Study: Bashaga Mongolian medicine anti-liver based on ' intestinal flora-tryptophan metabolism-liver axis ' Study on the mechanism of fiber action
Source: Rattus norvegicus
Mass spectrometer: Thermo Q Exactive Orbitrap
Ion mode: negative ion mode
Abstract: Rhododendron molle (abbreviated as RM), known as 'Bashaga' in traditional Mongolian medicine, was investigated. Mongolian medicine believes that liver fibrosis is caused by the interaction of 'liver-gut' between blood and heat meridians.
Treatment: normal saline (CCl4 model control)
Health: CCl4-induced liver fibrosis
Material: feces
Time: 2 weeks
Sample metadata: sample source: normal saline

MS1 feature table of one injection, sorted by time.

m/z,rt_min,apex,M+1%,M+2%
326.903,9.29,9.9e4,-,-
152.886,9.29,9.5e4,-,-
617.510,9.29,8.7e4,-,-
148.969,9.29,6.9e4,-,-
136.898,9.29,6.8e4,-,-
220.872,9.29,6.3e4,-,-
194.924,9.29,6.0e4,-,-
189.861,9.29,5.5e4,-,-
157.970,9.29,4.5e4,-,-
167.836,9.29,4.3e4,-,-
532.302,9.29,4.3e4,-,-
102.932,9.29,4.0e4,-,-
119.899,9.29,3.9e4,-,-
523.348,9.29,3.9e4,-,-
147.962,9.29,3.7e4,-,-
353.955,9.29,3.7e4,-,-
170.887,9.29,3.4e4,-,-
151.889,9.29,3.4e4,-,-
143.867,9.29,3.1e4,-,-
251.092,9.29,3.0e4,-,-
406.846,9.29,1.5e4,-,-
277.906,9.29,1.2e4,-,-
188.941,9.29,1.2e4,-,-
466.331,9.32,1.7e5,17,-
390.161,9.32,1.1e5,-,-
589.303,9.32,1.0e5,-,-
605.442,9.32,7.4e4,-,-
411.881,9.32,6.9e4,-,-
426.137,9.32,4.6e4,-,-
420.841,9.32,4.2e4,-,-
600.521,9.32,3.9e4,-,-
340.854,9.32,3.3e4,-,-
265.057,9.32,2.9e4,-,-
598.505,9.32,2.8e4,-,-
136.025,9.32,2.7e4,-,-
540.822,9.32,2.6e4,-,-
489.824,9.32,1.2e4,-,-
475.343,9.36,2.6e5,25,-
329.028,9.36,4.5e4,-,-
351.127,9.36,3.9e4,-,-
176.858,9.36,2.2e4,-,-
533.385,9.36,1.8e4,-,-
191.928,9.36,1.5e4,-,-
521.333,9.39,2.2e5,29,-
459.312,9.39,1.3e5,29,-
440.119,9.39,1.2e5,-,-
621.401,9.39,1.1e5,-,-
429.301,9.39,5.9e4,-,-
174.925,9.39,2.9e4,-,-
337.861,9.39,2.8e4,-,-
117.018,9.39,1.9e4,-,-
106.040,9.43,2.2e5,-,-
594.377,9.43,2.1e5,-,-
283.228,9.43,1.7e5,-,-
427.285,9.43,1.5e5,-,-
222.829,9.43,9.3e4,-,-
219.845,9.43,9.1e4,-,-
316.779,9.43,4.3e4,-,-
343.894,9.43,3.7e4,-,-
474.834,9.43,3.4e4,-,-
335.862,9.43,2.8e4,-,-
309.857,9.43,2.8e4,-,-
206.824,9.43,2.7e4,-,-
348.812,9.43,2.6e4,-,-
342.855,9.43,2.4e4,-,-
384.766,9.43,2.3e4,-,-
134.035,9.43,2.0e4,-,-
390.870,9.43,1.8e4,-,-
297.827,9.43,1.8e4,-,-
413.306,9.47,1.6e5,-,-
163.896,9.47,1.1e5,-,-
221.842,9.47,6.6e4,-,-
246.864,9.47,4.2e4,-,-
207.931,9.47,3.6e4,-,-
234.855,9.47,3.6e4,-,-
186.897,9.47,2.4e4,-,-
469.257,9.50,3.8e5,23,-
173.925,9.50,2.0e5,-,-
205.839,9.50,1.7e5,-,-
215.868,9.50,1.4e5,-,-
127.869,9.50,8.8e4,-,-
224.826,9.50,8.7e4,-,-
119.906,9.50,6.5e4,-,-
225.897,9.50,6.5e4,-,-
441.268,9.50,5.3e4,22,-
161.849,9.50,5.0e4,-,-
261.851,9.50,3.9e4,-,-
663.356,9.50,3.2e4,-,-
494.790,9.50,3.2e4,-,-
537.245,9.50,3.1e4,-,-
481.353,9.50,2.9e4,-,-
297.733,9.50,2.7e4,-,-
159.859,9.50,2.6e4,-,-
229.874,9.50,2.5e4,-,-
295.736,9.50,2.4e4,-,-
353.849,9.50,2.4e4,-,-
259.816,9.50,2.3e4,-,-
241.793,9.50,2.2e4,-,-
375.831,9.50,2.0e4,-,-
115.886,9.50,1.9e4,-,-
188.858,9.50,1.2e4,-,-
153.868,9.54,2.0e5,-,-
207.836,9.54,1.7e5,-,-
234.820,9.54,1.6e5,-,-
125.872,9.54,1.5e5,-,-
356.281,9.54,1.3e5,-,-
217.865,9.54,9.6e4,-,-
124.890,9.54,7.2e4,-,-
209.833,9.54,6.4e4,-,-
236.817,9.54,6.4e4,-,-
157.862,9.54,6.2e4,-,-
435.312,9.54,5.0e4,-,-
163.846,9.54,5.0e4,-,-
242.887,9.54,4.8e4,-,-
235.820,9.54,4.7e4,-,-
178.833,9.54,3.1e4,-,-
244.004,9.54,2.7e4,-,-
564.299,9.54,2.6e4,-,-
185.925,9.54,2.5e4,-,-
408.789,9.54,2.5e4,-,-
606.445,9.54,2.4e4,-,-
121.903,9.54,2.4e4,-,-
190.858,9.54,2.3e4,-,-
403.285,9.57,2.8e5,-,-
113.925,9.57,2.5e5,-,-
433.332,9.57,1.2e5,-,-
129.935,9.57,1.2e5,-,-
165.893,9.57,4.2e4,-,-
482.789,9.57,2.3e4,-,-
415.876,9.57,2.1e4,-,-
146.926,9.57,2.0e4,-,-
479.868,9.57,2.0e4,-,-
410.861,9.57,1.8e4,-,-
505.226,9.61,2.0e5,-,-
427.283,9.61,1.7e5,-,-
473.289,9.61,1.7e5,-,-
452.278,9.61,1.4e5,29,-
455.317,9.61,7.5e4,-,-
116.931,9.61,5.7e4,-,-
593.370,9.61,5.2e4,-,-
595.234,9.61,4.6e4,39,-
516.108,9.64,3.2e5,-,-
514.111,9.64,3.1e5,-,-
471.311,9.64,2.3e5,-,-
430.145,9.64,1.7e5,33,-
488.164,9.64,1.7e5,-,-
498.192,9.64,1.3e5,-,-
553.120,9.64,1.2e5,-,-
436.192,9.64,1.2e5,-,-
518.105,9.64,9.4e4,-,-
449.148,9.64,7.2e4,-,-
195.138,9.64,4.3e4,-,-
539.301,9.64,2.9e4,-,-
137.009,9.64,2.7e4,-,-
148.938,9.64,2.6e4,-,-
462.878,9.64,2.5e4,-,-
631.283,9.64,2.5e4,-,-
523.308,9.64,1.3e4,-,-
547.349,9.68,2.2e5,24,-
444.312,9.68,7.2e4,-,-
382.296,9.68,5.5e4,-,-
275.906,9.68,4.9e4,-,-
345.894,9.68,3.2e4,-,-
165.908,9.68,2.6e4,-,-
215.993,9.68,2.6e4,-,-
269.212,9.68,2.2e4,-,-
521.294,9.71,8.3e4,-,-
580.286,9.71,4.0e4,-,-
145.050,9.71,3.4e4,-,-
728.486,9.71,3.2e4,-,-
116.961,9.71,2.5e4,-,-
177.091,9.71,2.3e4,-,-
637.468,9.71,2.2e4,-,-
146.926,9.71,1.3e4,-,-
580.218,9.75,3.1e5,-,-
616.195,9.75,2.6e5,-,-
582.214,9.75,2.2e5,-,-
150.889,9.75,2.2e5,-,-
118.926,9.75,2.2e5,-,-
118.898,9.75,2.0e5,-,-
258.916,9.75,1.2e5,-,-
138.889,9.75,1.2e5,-,-
221.081,9.75,1.0e5,-,-
394.891,9.75,9.6e4,-,-
120.895,9.75,9.4e4,-,-
328.904,9.75,8.5e4,-,-
152.885,9.75,8.1e4,-,-
329.028,9.75,7.3e4,-,-
148.969,9.75,7.1e4,-,-
321.043,9.75,6.5e4,-,-
163.913,9.75,6.4e4,-,-
698.910,9.75,5.2e4,-,-
330.899,9.75,4.6e4,-,-
464.879,9.75,3.7e4,-,-
207.102,9.75,3.5e4,-,-
147.962,9.75,3.4e4,-,-
277.906,9.75,3.3e4,-,-
138.895,9.75,2.9e4,-,-
189.861,9.75,1.5e4,-,-
431.897,9.75,1.5e4,-,-
106.040,9.79,3.2e5,-,-
356.206,9.79,2.5e5,-,-
545.392,9.79,2.1e5,-,-
371.153,9.79,2.0e5,-,-
375.148,9.79,1.7e5,-,-
422.140,9.79,1.3e5,-,-
440.055,9.79,1.3e5,-,-
461.327,9.79,1.2e5,20,-
354.150,9.79,1.0e5,-,-
563.296,9.79,8.8e4,-,-
239.129,9.79,4.9e4,-,-
653.510,9.79,4.1e4,-,-
639.483,9.79,4.0e4,-,-
512.305,9.79,3.8e4,-,-
262.912,9.79,3.0e4,-,-
131.070,9.79,2.9e4,-,-
163.061,9.79,2.7e4,-,-
481.869,9.79,2.5e4,-,-
142.040,9.79,1.5e4,-,-
210.820,9.79,1.3e4,-,-
607.458,9.82,2.0e5,37,-
507.273,9.82,9.8e4,-,-
438.058,9.82,9.5e4,-,-
459.348,9.82,3.3e4,-,-
404.150,9.82,3.1e4,-,-
535.400,9.82,3.0e4,-,-
149.009,9.82,2.3e4,-,-
537.900,9.82,1.3e4,-,-
514.111,9.86,2.7e5,-,-
516.108,9.86,2.3e5,-,-
478.134,9.86,1.9e5,-,-
609.473,9.86,1.6e5,37,-
148.918,9.86,7.5e4,-,-
715.390,9.86,7.0e4,-,-
260.916,9.86,5.4e4,-,-
603.426,9.86,3.5e4,-,-
354.829,9.86,3.4e4,-,-
629.439,9.86,2.8e4,-,-
251.092,9.86,1.5e4,-,-
154.036,9.86,1.2e4,-,-
129.018,9.86,1.2e4,-,-
473.291,9.89,7.9e4,-,-
338.270,9.89,7.3e4,-,-
174.863,9.89,4.4e4,-,-
398.886,9.89,3.1e4,-,-
270.778,9.89,2.9e4,-,-
240.902,9.89,1.2e4,-,-
367.906,9.93,3.0e4,-,-
444.840,9.93,2.6e4,-,-
347.223,9.93,2.4e4,-,-
356.130,9.96,3.5e5,21,-
346.101,9.96,2.0e5,-,-
327.290,9.96,1.9e5,-,-
209.918,9.96,1.0e5,-,-
412.104,9.96,1.0e5,-,-
473.363,9.96,7.2e4,-,-
339.127,9.96,6.7e4,-,-
211.914,9.96,5.0e4,-,-
691.538,9.96,3.4e4,-,-
433.224,9.96,3.1e4,-,-
235.820,9.96,3.0e4,-,-
286.841,9.96,2.7e4,-,-
523.309,9.96,2.6e4,-,-
294.831,9.96,2.2e4,-,-
375.831,9.96,2.1e4,-,-
245.903,9.96,1.2e4,-,-
509.288,10.00,1.2e5,-,-
207.836,10.00,9.0e4,-,-
407.257,10.00,5.2e4,-,-
222.829,10.00,5.1e4,-,-
353.231,10.00,4.9e4,-,-
189.850,10.00,4.6e4,-,-
236.817,10.00,4.6e4,-,-
224.826,10.00,4.5e4,-,-
157.862,10.00,4.0e4,-,-
127.014,10.00,2.8e4,-,-
148.938,10.00,2.6e4,-,-
386.862,10.00,2.5e4,-,-
403.852,10.00,2.4e4,-,-
242.887,10.00,2.2e4,-,-
499.310,10.04,1.7e5,30,-
146.922,10.04,9.2e4,-,-
519.278,10.04,7.6e4,30,-
235.844,10.04,5.2e4,-,-
358.841,10.04,5.1e4,-,-
255.822,10.04,4.5e4,-,-
343.893,10.04,3.7e4,-,-
411.184,10.04,3.5e4,-,-
208.824,10.04,3.0e4,-,-
479.283,10.04,2.9e4,-,-
639.275,10.04,2.8e4,-,-
161.849,10.04,2.7e4,-,-
371.819,10.04,2.2e4,-,-
434.273,10.07,3.0e5,-,-
378.301,10.07,2.6e5,23,-
118.926,10.07,2.1e5,-,-
431.316,10.07,6.7e4,-,-
316.779,10.07,5.7e4,-,-
410.861,10.07,3.6e4,-,-
200.851,10.07,3.5e4,-,-
426.829,10.07,2.9e4,-,-
297.923,10.07,2.7e4,-,-
408.791,10.07,2.6e4,-,-
138.019,10.07,2.5e4,-,-
261.851,10.07,2.4e4,-,-
341.824,10.07,2.3e4,-,-
202.881,10.07,2.3e4,-,-
102.937,10.07,2.3e4,-,-
191.846,10.07,1.3e4,-,-
259.816,10.07,1.2e4,-,-
481.299,10.11,5.3e4,-,-
171.946,10.11,3.9e4,-,-
366.301,10.11,3.7e4,-,-
285.841,10.11,3.4e4,-,-
384.766,10.11,3.4e4,-,-
214.953,10.11,3.0e4,-,-
244.004,10.11,2.8e4,-,-
456.161,10.15,2.7e5,-,-
512.136,10.15,2.6e5,-,-
571.289,10.15,2.2e5,34,-
327.233,10.15,1.7e5,-,-
417.301,10.15,1.5e5,-,-
191.107,10.15,6.7e4,-,-
152.886,10.15,5.1e4,-,-
238.931,10.15,4.2e4,-,-
155.035,10.15,1.3e4,-,-
431.193,10.15,1.3e4,-,-
344.842,10.15,1.2e4,-,-
217.853,10.18,1.4e5,-,-
306.823,10.18,4.7e4,-,-
314.879,10.18,4.2e4,-,-
165.928,10.18,3.5e4,-,-
365.911,10.18,3.2e4,-,-
227.906,10.18,3.2e4,-,-
254.852,10.18,3.1e4,-,-
255.922,10.18,2.6e4,-,-
428.871,10.18,1.5e4,-,-
177.091,10.18,1.3e4,-,-
106.040,10.22,2.7e5,-,-
491.247,10.22,2.1e5,-,-
372.116,10.22,1.6e5,-,-
214.859,10.22,6.7e4,-,-
338.761,10.22,5.7e4,-,-
215.001,10.22,5.7e4,-,-
130.040,10.22,5.3e4,-,-
116.961,10.22,3.9e4,-,-
321.220,10.22,3.4e4,-,-
377.106,10.22,3.3e4,-,-
142.995,10.22,3.1e4,-,-
236.949,10.22,2.9e4,-,-
163.003,10.22,2.5e4,-,-
382.145,10.25,2.6e5,-,-
437.327,10.25,2.5e5,-,-
438.120,10.25,1.2e5,-,-
677.523,10.25,1.2e5,-,-
352.286,10.25,1.0e5,-,-
295.922,10.25,7.9e4,-,-
461.363,10.25,6.8e4,-,-
413.881,10.25,5.4e4,-,-
590.450,10.25,5.4e4,-,-
218.852,10.25,4.4e4,-,-
427.850,10.25,4.1e4,-,-
225.149,10.25,3.7e4,-,-
128.927,10.25,3.3e4,-,-
378.753,10.25,3.3e4,-,-
401.898,10.25,3.2e4,-,-
140.979,10.25,2.9e4,-,-
580.494,10.25,1.7e4,-,-
335.915,10.25,1.6e4,-,-
611.429,10.25,1.5e4,-,-
172.957,10.25,1.5e4,-,-
250.145,10.25,1.4e4,-,-
648.461,10.25,1.3e4,-,-
285.243,10.28,3.3e5,16,-
256.846,10.28,2.9e5,-,-
293.212,10.28,1.0e5,-,-
115.915,10.28,9.6e4,-,-
136.862,10.28,9.4e4,-,-
198.933,10.28,4.3e4,-,-
222.001,10.28,3.5e4,-,-
421.942,10.28,3.4e4,-,-
331.922,10.28,1.8e4,-,-
455.922,10.28,1.4e4,-,-
171.066,10.28,1.4e4,-,-
163.111,10.32,3.5e5,-,-
118.931,10.32,1.1e5,-,-
323.909,10.32,6.4e4,-,-
280.975,10.32,2.2e4,-,-
251.092,10.32,1.8e4,-,-
432.161,10.35,2.9e5,-,-
699.320,10.35,1.4e5,41,-
495.280,10.35,1.2e5,29,-
253.144,10.35,9.7e4,-,-
571.070,10.35,6.0e4,-,-
212.910,10.35,5.2e4,-,-
213.015,10.35,1.9e4,-,-
360.916,10.35,1.4e4,-,-
332.844,10.35,1.2e4,-,-
422.132,10.39,3.0e5,-,-
507.315,10.39,1.5e5,39,-
